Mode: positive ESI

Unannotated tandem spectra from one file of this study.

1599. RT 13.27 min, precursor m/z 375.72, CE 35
307.05 / 100%
311.05 / 99%
223.87 / 31%
269.90 / 22%
249.01 / 16%
308.16 / 14%
241.93 / 13%
328.77 / 13%
282.91 / 10%
239.95 / 10%

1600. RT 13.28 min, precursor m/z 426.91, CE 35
240.76 / 100%
214.84 / 85%
344.96 / 63%
298.87 / 37%
232.76 / 26%
258.63 / 23%
298.00 / 21%
358.88 / 17%
242.01 / 17%
296.87 / 17%

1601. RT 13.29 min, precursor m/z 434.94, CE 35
307.03 / 100%
360.88 / 2%
378.80 / 2%
308.91 / 1%

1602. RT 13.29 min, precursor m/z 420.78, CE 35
207.79 / 100%
331.08 / 40%
402.05 / 31%
345.96 / 29%
307.13 / 26%
392.75 / 26%
411.60 / 24%
420.77 / 24%
346.97 / 22%
403.10 / 19%

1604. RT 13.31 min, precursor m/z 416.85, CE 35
175.02 / 100%
399.37 / 33%
254.14 / 28%
398.27 / 18%
215.98 / 14%
204.95 / 11%
214.97 / 11%
345.06 / 10%
363.35 / 10%
201.99 / 9%

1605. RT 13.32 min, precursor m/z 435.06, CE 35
307.00 / 100%
378.82 / 2%
360.89 / 2%
308.93 / 1%
326.61 / 1%

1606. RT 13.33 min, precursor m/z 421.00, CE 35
331.06 / 100%
306.94 / 73%
403.12 / 45%
392.82 / 45%
356.57 / 40%
376.99 / 38%
346.82 / 36%
329.03 / 35%
364.86 / 27%
411.11 / 27%

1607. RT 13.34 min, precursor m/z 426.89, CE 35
240.81 / 100%
214.89 / 72%
344.99 / 55%
298.98 / 26%
298.13 / 24%
232.61 / 20%
258.65 / 20%
296.96 / 14%
307.07 / 12%
358.89 / 12%

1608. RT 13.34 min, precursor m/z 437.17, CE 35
344.92 / 100%
308.98 / 22%
362.90 / 4%
294.17 / 2%
306.96 / 2%
419.08 / 2%
309.96 / 1%
408.84 / 1%
436.88 / 1%
390.98 / 1%

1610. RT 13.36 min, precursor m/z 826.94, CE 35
698.84 / 100%
676.78 / 61%
809.20 / 49%
763.23 / 44%
752.91 / 22%
699.97 / 21%
613.16 / 20%
772.80 / 20%
736.86 / 14%
809.96 / 12%

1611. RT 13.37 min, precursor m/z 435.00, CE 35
307.02 / 100%
360.87 / 2%
378.74 / 2%
416.86 / 1%

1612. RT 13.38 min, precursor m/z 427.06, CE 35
214.83 / 100%
345.12 / 72%
298.92 / 47%
232.67 / 42%
296.94 / 19%
358.90 / 18%
409.30 / 17%
307.08 / 15%
241.91 / 15%
240.86 / 12%

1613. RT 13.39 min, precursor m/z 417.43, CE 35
353.88 / 100%
342.92 / 97%
175.07 / 70%
288.94 / 54%
231.94 / 54%
345.01 / 41%
204.88 / 39%
399.58 / 36%
400.40 / 35%
398.86 / 33%

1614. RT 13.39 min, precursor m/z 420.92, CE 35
331.08 / 100%
306.81 / 58%
403.10 / 51%
392.71 / 46%
402.20 / 40%
346.96 / 36%
376.97 / 33%
356.89 / 29%
364.95 / 28%
411.47 / 26%

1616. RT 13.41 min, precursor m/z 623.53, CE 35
606.46 / 100%
605.71 / 87%
344.20 / 35%
495.10 / 33%
434.89 / 22%
431.27 / 19%
307.10 / 16%
332.15 / 14%
403.23 / 12%
263.23 / 11%

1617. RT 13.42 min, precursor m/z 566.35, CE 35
434.85 / 100%
438.06 / 30%
491.96 / 28%
438.93 / 26%
557.13 / 19%
416.95 / 16%
307.04 / 13%
548.03 / 13%
549.11 / 11%
456.86 / 10%

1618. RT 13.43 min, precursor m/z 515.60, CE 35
498.44 / 100%
499.48 / 67%
257.14 / 57%
174.99 / 51%
365.01 / 41%
497.70 / 35%
387.24 / 34%
242.02 / 31%
440.97 / 30%
271.16 / 27%

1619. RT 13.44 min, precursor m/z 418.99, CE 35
350.78 / 100%
400.45 / 77%
344.99 / 71%
290.81 / 65%
288.96 / 53%
242.88 / 52%
329.02 / 51%
401.14 / 47%
406.87 / 46%
206.84 / 43%

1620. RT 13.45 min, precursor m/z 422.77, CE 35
294.96 / 100%
412.97 / 67%
348.87 / 65%
272.94 / 46%
331.95 / 45%
413.82 / 40%
404.01 / 38%
348.04 / 37%
423.01 / 36%
332.95 / 36%

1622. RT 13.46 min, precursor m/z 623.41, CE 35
606.49 / 100%
605.47 / 51%
344.30 / 28%
495.01 / 20%
434.99 / 14%
431.27 / 13%
332.22 / 11%
307.05 / 10%
326.27 / 9%
403.29 / 9%

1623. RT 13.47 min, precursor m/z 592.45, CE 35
574.39 / 100%
408.38 / 54%
428.30 / 21%
321.26 / 20%
355.23 / 18%
582.79 / 18%
583.65 / 16%
446.31 / 15%
410.23 / 14%
234.10 / 14%

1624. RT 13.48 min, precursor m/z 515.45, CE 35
498.37 / 100%
257.10 / 53%
242.15 / 34%
175.00 / 34%
497.37 / 34%
365.01 / 31%
499.40 / 29%
387.85 / 20%
271.02 / 17%
341.26 / 17%

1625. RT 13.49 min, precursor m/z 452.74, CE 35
324.88 / 100%
342.80 / 50%
303.04 / 39%
307.04 / 23%
393.11 / 20%
347.11 / 18%
363.03 / 17%
378.98 / 16%
435.34 / 13%
361.02 / 9%

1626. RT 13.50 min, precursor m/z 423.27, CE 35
295.07 / 100%
349.00 / 62%
317.94 / 49%
405.14 / 41%
273.01 / 39%
313.03 / 38%
413.29 / 34%
333.11 / 34%
366.87 / 34%
307.03 / 30%

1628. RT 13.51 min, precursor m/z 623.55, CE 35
606.40 / 100%
605.50 / 44%
344.25 / 26%
495.03 / 25%
434.86 / 16%
431.07 / 13%
332.20 / 13%
306.93 / 12%
403.16 / 11%
263.07 / 9%

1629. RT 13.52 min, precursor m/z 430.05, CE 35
358.71 / 100%
354.96 / 81%
341.01 / 52%
342.09 / 33%
359.62 / 30%
420.47 / 28%
244.95 / 27%
355.88 / 16%
357.97 / 15%
344.92 / 14%

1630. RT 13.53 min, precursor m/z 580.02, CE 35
434.96 / 100%
505.90 / 25%
571.21 / 19%
452.17 / 18%
561.79 / 16%
562.49 / 14%
430.01 / 12%
452.99 / 12%
394.87 / 10%
470.64 / 9%

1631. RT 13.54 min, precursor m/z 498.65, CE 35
490.07 / 100%
371.03 / 26%
348.97 / 14%
435.96 / 12%
480.42 / 10%
424.93 / 10%
389.00 / 10%
370.15 / 9%
453.46 / 9%
435.00 / 9%

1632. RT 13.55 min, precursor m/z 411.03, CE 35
295.20 / 100%
408.85 / 50%
393.24 / 40%
294.18 / 29%
392.49 / 28%
261.01 / 23%
354.83 / 21%
346.98 / 20%
352.05 / 19%
283.33 / 16%

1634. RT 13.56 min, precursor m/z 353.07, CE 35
224.79 / 100%
296.90 / 84%
226.85 / 38%
288.98 / 34%
244.84 / 27%
314.66 / 27%
242.84 / 25%
225.85 / 22%
334.85 / 19%
201.82 / 10%

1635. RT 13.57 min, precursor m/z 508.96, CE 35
380.89 / 100%
344.90 / 95%
434.84 / 91%
214.83 / 40%
490.74 / 36%
500.60 / 31%
398.55 / 30%
358.99 / 26%
296.79 / 20%
499.80 / 18%

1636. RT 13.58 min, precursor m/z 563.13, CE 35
554.06 / 100%
501.63 / 15%
555.01 / 10%
544.96 / 9%
545.76 / 9%
435.81 / 6%
435.01 / 6%
395.34 / 4%
489.13 / 4%
490.14 / 3%

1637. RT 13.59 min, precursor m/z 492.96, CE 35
306.89 / 100%
365.03 / 55%
418.92 / 32%
475.28 / 15%
345.15 / 13%
372.83 / 11%
380.73 / 10%
362.81 / 10%
429.03 / 9%
474.44 / 8%

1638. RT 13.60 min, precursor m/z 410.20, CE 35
294.20 / 100%
392.32 / 18%
391.15 / 11%
207.86 / 7%
146.93 / 7%
401.03 / 7%
351.95 / 6%
346.28 / 6%
282.00 / 6%
276.26 / 5%

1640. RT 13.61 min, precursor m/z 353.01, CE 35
224.78 / 100%
296.86 / 76%
288.92 / 32%
226.87 / 30%
334.75 / 28%
226.04 / 22%
242.87 / 21%
244.85 / 18%
352.71 / 18%
243.98 / 13%

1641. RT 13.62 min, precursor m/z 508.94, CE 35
434.81 / 100%
380.93 / 25%
345.04 / 22%
500.11 / 13%
214.86 / 9%
491.12 / 6%
358.88 / 6%
296.91 / 5%
445.06 / 4%
501.02 / 4%

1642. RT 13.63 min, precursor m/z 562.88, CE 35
553.82 / 100%
554.57 / 45%
545.06 / 27%
501.66 / 16%
434.97 / 10%
412.89 / 4%
546.08 / 4%
452.65 / 4%
488.76 / 3%
490.20 / 3%

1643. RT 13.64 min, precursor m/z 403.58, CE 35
328.86 / 100%
385.17 / 56%
346.20 / 54%
386.18 / 53%
329.92 / 51%
339.01 / 41%
394.02 / 40%
344.95 / 37%
375.01 / 31%
343.97 / 30%

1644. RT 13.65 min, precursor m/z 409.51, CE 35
351.94 / 100%
294.28 / 78%
346.00 / 48%
392.09 / 42%
280.91 / 33%
391.13 / 30%
207.85 / 29%
368.72 / 21%
259.09 / 21%
344.89 / 19%

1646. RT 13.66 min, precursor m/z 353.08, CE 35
224.95 / 100%
297.02 / 87%
288.95 / 41%
226.97 / 37%
242.76 / 23%
314.51 / 20%
244.81 / 19%
334.84 / 17%
278.90 / 14%
295.79 / 14%

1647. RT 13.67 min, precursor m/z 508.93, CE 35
434.91 / 100%
380.99 / 78%
345.06 / 72%
215.00 / 38%
491.22 / 27%
500.55 / 27%
359.08 / 24%
398.66 / 22%
296.82 / 19%
490.50 / 18%

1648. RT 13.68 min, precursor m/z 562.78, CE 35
553.81 / 100%
554.52 / 35%
544.88 / 15%
501.74 / 10%
545.65 / 10%
435.06 / 7%
395.51 / 4%
413.01 / 4%
498.71 / 4%
489.86 / 3%

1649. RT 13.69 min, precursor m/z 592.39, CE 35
574.44 / 100%
408.32 / 58%
428.22 / 25%
321.26 / 22%
355.25 / 20%
582.76 / 18%
583.47 / 16%
410.23 / 16%
446.32 / 14%
390.29 / 13%

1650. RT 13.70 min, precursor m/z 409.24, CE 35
351.83 / 100%
391.22 / 30%
281.04 / 28%
390.26 / 22%
409.04 / 20%
334.97 / 20%
294.15 / 20%
345.87 / 18%
258.96 / 17%
351.16 / 16%

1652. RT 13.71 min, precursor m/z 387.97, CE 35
257.90 / 100%
259.91 / 71%
277.78 / 69%
324.81 / 64%
369.82 / 59%
359.95 / 52%
342.65 / 41%
244.01 / 37%
387.99 / 36%
302.80 / 35%

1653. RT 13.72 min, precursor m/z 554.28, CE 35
545.62 / 100%
544.82 / 83%
413.34 / 54%
404.54 / 53%
426.68 / 35%
535.80 / 32%
414.05 / 25%
425.69 / 24%
490.16 / 22%
536.67 / 20%

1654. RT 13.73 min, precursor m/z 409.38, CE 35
351.93 / 100%
400.41 / 36%
280.82 / 33%
294.28 / 33%
391.06 / 32%
299.93 / 29%
346.02 / 28%
392.11 / 19%
334.85 / 18%
258.96 / 17%

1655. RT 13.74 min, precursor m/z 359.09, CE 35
228.95 / 100%
300.77 / 39%
246.68 / 34%
230.79 / 20%
214.83 / 20%
298.89 / 19%
232.89 / 14%
302.98 / 14%
171.88 / 14%
350.06 / 13%

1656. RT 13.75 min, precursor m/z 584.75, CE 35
456.89 / 100%
575.74 / 44%
434.82 / 27%
574.89 / 10%
520.26 / 9%
454.88 / 9%
307.06 / 8%
511.10 / 7%
509.96 / 7%
373.01 / 7%

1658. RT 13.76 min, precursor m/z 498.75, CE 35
490.09 / 100%
370.96 / 18%
424.91 / 11%
490.91 / 10%
481.09 / 9%
435.90 / 7%
349.01 / 7%
388.86 / 6%
314.08 / 4%
435.17 / 4%

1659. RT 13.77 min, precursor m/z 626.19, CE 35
608.51 / 100%
607.40 / 42%
553.47 / 19%
616.80 / 18%
498.01 / 16%
475.87 / 14%
498.82 / 14%
345.25 / 14%
551.80 / 12%
617.54 / 10%

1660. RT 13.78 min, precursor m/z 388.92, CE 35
329.06 / 100%
314.94 / 76%
388.93 / 32%
260.84 / 28%
360.91 / 25%
370.37 / 20%
332.90 / 20%
371.12 / 19%
344.60 / 13%
258.99 / 11%

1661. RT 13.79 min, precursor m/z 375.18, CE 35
306.97 / 100%
310.98 / 80%
223.91 / 32%
269.95 / 18%
241.83 / 17%
248.94 / 16%
328.71 / 14%
239.97 / 12%
346.84 / 9%
282.92 / 8%

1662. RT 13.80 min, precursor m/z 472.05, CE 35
343.97 / 100%
435.87 / 77%
344.97 / 77%
286.92 / 66%
454.17 / 47%
361.59 / 43%
453.37 / 43%
427.96 / 32%
362.80 / 32%
321.94 / 27%

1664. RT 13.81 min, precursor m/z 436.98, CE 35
345.07 / 100%
309.09 / 20%
363.02 / 3%
408.77 / 2%
294.24 / 2%
390.97 / 2%
307.06 / 1%
419.22 / 1%

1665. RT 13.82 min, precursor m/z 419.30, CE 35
207.91 / 100%
344.96 / 75%
378.73 / 73%
350.86 / 66%
400.91 / 66%
243.01 / 65%
290.96 / 64%
329.11 / 46%
306.88 / 40%
289.05 / 37%

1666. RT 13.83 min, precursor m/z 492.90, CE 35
306.96 / 100%
364.98 / 46%
418.94 / 45%
344.99 / 19%
474.63 / 19%
492.83 / 18%
342.95 / 15%
363.09 / 14%
364.21 / 13%
436.12 / 9%

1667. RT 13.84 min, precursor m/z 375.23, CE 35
306.96 / 100%
310.96 / 78%
223.92 / 26%
249.03 / 18%
269.97 / 17%
241.87 / 14%
346.76 / 13%
328.95 / 11%
240.02 / 9%
300.94 / 8%

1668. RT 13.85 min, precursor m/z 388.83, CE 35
329.10 / 100%
314.96 / 50%
260.76 / 39%
388.79 / 35%
370.60 / 25%
360.66 / 23%
331.04 / 23%
314.18 / 18%
332.94 / 16%
371.32 / 16%

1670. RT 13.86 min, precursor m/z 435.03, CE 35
307.07 / 100%
378.79 / 2%
360.96 / 1%
308.98 / 1%
326.78 / 1%
435.00 / 1%

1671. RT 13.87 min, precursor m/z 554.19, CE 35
544.89 / 100%
545.63 / 86%
413.54 / 66%
426.03 / 33%
490.05 / 31%
535.81 / 27%
404.63 / 24%
471.44 / 16%
536.55 / 15%
479.93 / 14%

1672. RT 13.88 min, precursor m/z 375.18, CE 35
307.01 / 100%
311.00 / 87%
223.94 / 24%
270.01 / 17%
328.73 / 15%
241.96 / 12%
240.18 / 11%
346.78 / 10%
249.12 / 10%
282.89 / 8%

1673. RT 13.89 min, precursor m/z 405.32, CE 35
344.91 / 100%
288.97 / 54%
387.15 / 27%
360.07 / 27%
345.97 / 24%
388.13 / 21%
330.94 / 20%
342.05 / 19%
348.86 / 17%
362.08 / 15%

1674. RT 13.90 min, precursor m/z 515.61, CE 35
499.51 / 100%
498.36 / 85%
257.13 / 65%
175.02 / 60%
242.04 / 39%
387.29 / 39%
497.73 / 37%
364.79 / 28%
271.35 / 22%
258.03 / 22%

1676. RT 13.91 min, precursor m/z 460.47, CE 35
460.71 / 100%
443.12 / 64%
346.05 / 62%
403.53 / 51%
310.99 / 50%
386.94 / 41%
310.05 / 40%
432.85 / 38%
333.91 / 34%
385.90 / 32%

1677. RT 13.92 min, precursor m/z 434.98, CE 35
307.03 / 100%
360.86 / 2%
378.79 / 2%

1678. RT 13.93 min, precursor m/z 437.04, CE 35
344.96 / 100%
309.04 / 19%
362.99 / 3%
408.78 / 3%
294.17 / 2%
307.11 / 2%
419.14 / 1%

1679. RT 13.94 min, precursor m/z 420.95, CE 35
307.00 / 100%
331.04 / 92%
347.01 / 60%
403.09 / 48%
364.89 / 47%
392.85 / 46%
329.08 / 40%
293.08 / 38%
411.15 / 36%
376.96 / 35%

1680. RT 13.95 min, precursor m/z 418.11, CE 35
175.02 / 100%
400.40 / 62%
399.62 / 59%
176.13 / 50%
406.31 / 48%
408.97 / 38%
262.21 / 33%
232.67 / 28%
344.06 / 27%
290.04 / 26%

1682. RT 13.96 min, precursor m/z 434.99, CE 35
307.05 / 100%
360.90 / 2%
378.84 / 2%
308.97 / 2%

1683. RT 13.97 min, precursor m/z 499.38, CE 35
490.32 / 100%
371.00 / 98%
490.94 / 93%
435.67 / 89%
388.55 / 70%
371.97 / 51%
482.05 / 41%
425.03 / 40%
436.85 / 36%
314.96 / 28%

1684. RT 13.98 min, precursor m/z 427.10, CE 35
214.94 / 100%
345.06 / 78%
299.01 / 40%
232.54 / 32%
358.93 / 23%
296.94 / 20%
241.94 / 18%
316.70 / 18%
307.12 / 17%
240.91 / 14%

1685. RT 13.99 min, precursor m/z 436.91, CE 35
345.01 / 100%
309.04 / 20%
363.00 / 3%
408.93 / 2%
294.30 / 2%
408.15 / 2%
362.32 / 1%
390.94 / 1%
376.87 / 1%
307.13 / 1%

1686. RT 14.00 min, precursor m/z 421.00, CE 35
331.12 / 100%
307.08 / 84%
393.03 / 48%
411.51 / 47%
376.98 / 46%
347.03 / 40%
403.12 / 38%
420.86 / 37%
345.08 / 35%
293.08 / 30%

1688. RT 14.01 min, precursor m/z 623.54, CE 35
606.47 / 100%
605.44 / 50%
344.27 / 25%
495.06 / 22%
434.99 / 16%
431.16 / 14%
332.17 / 13%
307.11 / 11%
263.09 / 9%
403.20 / 9%

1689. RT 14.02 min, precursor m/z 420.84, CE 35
331.06 / 100%
402.26 / 62%
306.87 / 54%
207.83 / 48%
376.92 / 46%
411.42 / 44%
346.01 / 43%
346.91 / 39%
345.04 / 39%
392.93 / 35%

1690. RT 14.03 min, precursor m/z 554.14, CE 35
545.14 / 100%
413.56 / 41%
535.72 / 15%
426.00 / 14%
471.44 / 10%
404.33 / 9%
489.74 / 9%
479.88 / 8%
536.47 / 8%
340.39 / 6%

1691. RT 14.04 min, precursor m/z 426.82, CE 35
240.93 / 100%
214.87 / 33%
297.96 / 22%
344.95 / 19%
258.65 / 18%
298.93 / 10%
232.71 / 9%
296.86 / 7%
307.02 / 5%
409.06 / 5%

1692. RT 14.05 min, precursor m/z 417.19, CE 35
175.10 / 100%
399.31 / 34%
254.17 / 28%
342.92 / 19%
353.92 / 15%
204.83 / 13%
398.32 / 11%
363.36 / 11%
231.88 / 11%
215.01 / 9%

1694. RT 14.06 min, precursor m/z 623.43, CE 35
606.46 / 100%
605.68 / 71%
344.23 / 32%
431.22 / 20%
495.11 / 19%
434.99 / 17%
332.23 / 14%
306.98 / 11%
263.11 / 11%
326.32 / 10%

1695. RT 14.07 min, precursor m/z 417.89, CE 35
400.31 / 100%
175.06 / 87%
343.06 / 74%
176.05 / 48%
358.16 / 46%
288.98 / 41%
399.33 / 39%
406.45 / 36%
290.07 / 35%
354.01 / 32%

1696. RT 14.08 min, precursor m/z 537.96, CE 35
519.36 / 100%
409.94 / 69%
520.89 / 59%
520.25 / 43%
464.03 / 34%
427.90 / 29%
477.47 / 26%
411.10 / 23%
478.45 / 22%
428.83 / 20%

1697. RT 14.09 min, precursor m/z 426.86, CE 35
240.85 / 100%
214.86 / 51%
344.95 / 28%
298.00 / 21%
258.70 / 20%
298.95 / 17%
232.61 / 17%
296.83 / 9%
408.47 / 9%
307.01 / 7%

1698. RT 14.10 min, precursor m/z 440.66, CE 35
348.96 / 100%
228.93 / 73%
313.11 / 64%
291.11 / 55%
431.65 / 46%
246.57 / 29%
372.93 / 23%
423.11 / 23%
395.05 / 20%
367.09 / 18%

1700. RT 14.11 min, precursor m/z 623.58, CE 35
606.46 / 100%
605.75 / 72%
344.39 / 30%
495.05 / 29%
435.07 / 19%
431.33 / 16%
332.21 / 15%
263.12 / 12%
307.07 / 12%
403.12 / 10%

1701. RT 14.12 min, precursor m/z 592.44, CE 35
574.37 / 100%
408.31 / 57%
321.22 / 23%
428.21 / 22%
583.54 / 18%
582.78 / 16%
410.16 / 15%
234.20 / 14%
355.24 / 14%
446.32 / 14%

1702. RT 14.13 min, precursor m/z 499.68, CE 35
314.80 / 100%
491.16 / 81%
372.13 / 62%
490.34 / 53%
425.93 / 37%
370.97 / 34%
438.89 / 26%
435.80 / 25%
332.46 / 24%
424.76 / 23%

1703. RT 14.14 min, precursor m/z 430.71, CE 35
303.11 / 100%
355.97 / 88%
359.67 / 72%
342.02 / 45%
354.95 / 43%
244.98 / 38%
360.66 / 37%
358.50 / 35%
301.94 / 32%
413.14 / 31%

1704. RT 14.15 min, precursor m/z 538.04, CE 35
519.44 / 100%
409.95 / 53%
427.94 / 30%
520.32 / 30%
521.06 / 28%
475.13 / 27%
528.39 / 24%
463.75 / 21%
410.88 / 21%
529.71 / 19%

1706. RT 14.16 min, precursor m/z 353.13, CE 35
224.72 / 100%
296.84 / 86%
226.82 / 45%
289.06 / 31%
314.72 / 25%
244.91 / 22%
225.87 / 21%
242.80 / 19%
334.84 / 16%
243.96 / 15%

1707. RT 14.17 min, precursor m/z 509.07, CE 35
380.95 / 100%
345.07 / 90%
434.94 / 82%
214.95 / 40%
398.75 / 37%
359.00 / 34%
500.71 / 33%
490.74 / 24%
232.52 / 22%
296.87 / 21%

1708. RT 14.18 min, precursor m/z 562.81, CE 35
553.80 / 100%
554.53 / 31%
545.13 / 25%
501.76 / 10%
435.07 / 7%
413.05 / 4%
490.17 / 4%
489.17 / 4%
498.52 / 4%
480.68 / 3%

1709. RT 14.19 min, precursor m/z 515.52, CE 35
498.49 / 100%
257.04 / 48%
499.57 / 48%
175.04 / 31%
364.91 / 29%
497.66 / 27%
387.17 / 26%
242.07 / 25%
271.15 / 20%
385.02 / 17%

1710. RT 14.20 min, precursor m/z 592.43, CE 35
574.40 / 100%
408.29 / 60%
583.15 / 30%
428.29 / 22%
321.21 / 20%
355.34 / 20%
410.15 / 13%
234.10 / 13%
390.30 / 13%
521.37 / 12%

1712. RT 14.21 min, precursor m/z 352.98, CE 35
224.81 / 100%
296.85 / 51%
226.87 / 29%
289.00 / 25%
242.82 / 23%
225.86 / 22%
334.75 / 17%
244.91 / 15%
314.72 / 14%
352.93 / 9%

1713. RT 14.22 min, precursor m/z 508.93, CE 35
434.97 / 100%
381.00 / 46%
345.07 / 38%
491.35 / 17%
214.93 / 12%
358.97 / 11%
500.34 / 10%
490.61 / 10%
399.04 / 7%
398.35 / 7%

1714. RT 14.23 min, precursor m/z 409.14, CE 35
351.82 / 100%
364.59 / 30%
352.76 / 29%
392.15 / 25%
280.92 / 23%
346.14 / 23%
258.87 / 23%
390.22 / 23%
345.25 / 22%
408.98 / 21%

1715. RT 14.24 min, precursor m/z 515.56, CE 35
498.45 / 100%
499.37 / 64%
257.13 / 48%
174.93 / 42%
242.06 / 32%
497.35 / 31%
365.02 / 28%
274.18 / 26%
387.96 / 20%
440.99 / 18%

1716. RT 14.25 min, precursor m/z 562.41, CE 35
554.08 / 100%
553.47 / 35%
544.80 / 24%
545.51 / 9%
435.02 / 5%
489.73 / 4%
498.24 / 4%
413.05 / 4%
471.46 / 2%
434.23 / 2%

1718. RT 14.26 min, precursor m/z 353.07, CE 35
224.85 / 100%
296.89 / 76%
226.96 / 36%
288.94 / 33%
242.84 / 26%
244.94 / 20%
225.92 / 17%
334.67 / 14%
314.96 / 13%
243.93 / 13%
